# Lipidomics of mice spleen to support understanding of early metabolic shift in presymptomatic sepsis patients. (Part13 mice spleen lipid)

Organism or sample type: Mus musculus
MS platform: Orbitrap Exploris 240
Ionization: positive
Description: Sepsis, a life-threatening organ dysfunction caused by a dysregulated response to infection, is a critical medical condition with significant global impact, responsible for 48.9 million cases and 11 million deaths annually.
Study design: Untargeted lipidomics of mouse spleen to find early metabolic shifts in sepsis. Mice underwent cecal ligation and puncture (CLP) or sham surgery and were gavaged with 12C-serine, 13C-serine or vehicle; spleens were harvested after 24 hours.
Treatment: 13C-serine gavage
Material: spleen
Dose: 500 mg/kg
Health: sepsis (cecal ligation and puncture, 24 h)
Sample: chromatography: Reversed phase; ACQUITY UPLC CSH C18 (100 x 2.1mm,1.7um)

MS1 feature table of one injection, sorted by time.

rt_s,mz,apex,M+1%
847,1143.266,3.3e5,-
847,983.256,3.3e5,-
847,982.252,3.2e5,-
847,1157.269,3.0e5,-
847,856.680,2.9e5,-
847,1100.216,2.5e5,-
847,1010.254,2.5e5,-
847,1307.290,2.0e5,-
848,1207.301,2.3e6,113
848,1206.301,1.9e6,-
848,1137.253,1.3e6,-
848,1262.356,6.6e5,120
848,1026.341,6.5e5,56
848,1024.340,5.8e5,97
848,608.598,4.4e5,-
848,1355.255,4.4e5,-
848,1250.226,4.2e5,-
848,1052.373,4.1e5,-
848,1308.292,3.7e5,-
848,1140.213,3.6e5,-
848,630.581,2.6e5,-
848,1359.257,1.9e5,-
849,686.440,6.5e5,-
849,1053.373,4.5e5,69
849,1038.349,4.0e5,-
849,854.699,3.9e5,-
849,1357.254,3.7e5,-
849,388.254,3.0e5,-
849,820.664,2.0e6,58
849,1219.257,1.7e6,-
849,918.696,5.0e5,54
849,690.602,4.5e5,-
849,834.637,3.7e5,47
849,1233.371,3.1e5,73
849,695.559,3.1e5,-
849,1310.298,3.0e5,75
849,1143.180,2.7e5,-
849,1480.243,2.5e5,-
849,756.634,2.3e5,-
850,1206.231,2.0e6,61
850,1225.301,1.7e6,112
850,1323.323,1.1e6,100
850,1202.227,6.1e5,85
850,770.258,5.4e5,-
850,771.260,4.9e5,-
850,772.257,4.2e5,-
850,702.413,3.1e5,-
851,1224.301,1.3e6,-
851,888.304,1.2e6,80
851,748.544,2.7e5,-
851,1253.329,2.5e5,-
851,844.679,1.7e6,54
852,758.258,1.7e6,-
852,1386.288,1.7e6,-
852,764.574,1.1e6,-
852,1068.648,9.7e5,-
852,1067.643,7.9e5,-
852,1084.671,7.1e5,-
852,1265.332,5.9e5,-
852,570.458,5.2e5,-
852,682.486,3.5e5,-
852,223.064,3.2e5,-
852,476.306,2.9e5,-
853,1294.566,2.2e6,-
853,1140.732,2.0e6,87
853,1315.292,1.9e6,125
853,759.260,1.6e6,69
853,1321.378,1.4e6,-
853,299.062,1.1e6,-
853,750.559,9.7e5,-
853,818.663,7.9e5,72
853,355.070,7.7e5,-
853,841.715,7.2e5,-
853,1263.327,7.1e5,-
853,268.979,6.7e5,-
853,323.847,5.7e5,-
853,1366.443,5.1e5,-
853,323.586,4.7e5,-
853,1147.330,4.4e5,-
853,323.836,4.4e5,-
853,722.599,4.0e5,-
853,445.120,3.9e5,-
853,685.203,3.7e5,-
853,324.335,3.5e5,-
853,432.280,3.3e5,-
853,274.274,3.3e5,-
853,1232.366,2.8e5,-
853,394.353,2.8e5,-
853,1296.524,1.5e6,82
853,1280.366,1.2e6,122
853,203.086,1.2e6,-
853,634.614,1.0e6,-
853,359.029,9.3e5,-
853,1296.103,9.1e5,89
853,1260.325,8.2e5,-
853,656.595,7.4e5,-
853,324.097,5.2e5,-
853,323.597,4.8e5,-
853,520.333,3.2e5,-
853,540.447,2.8e5,-
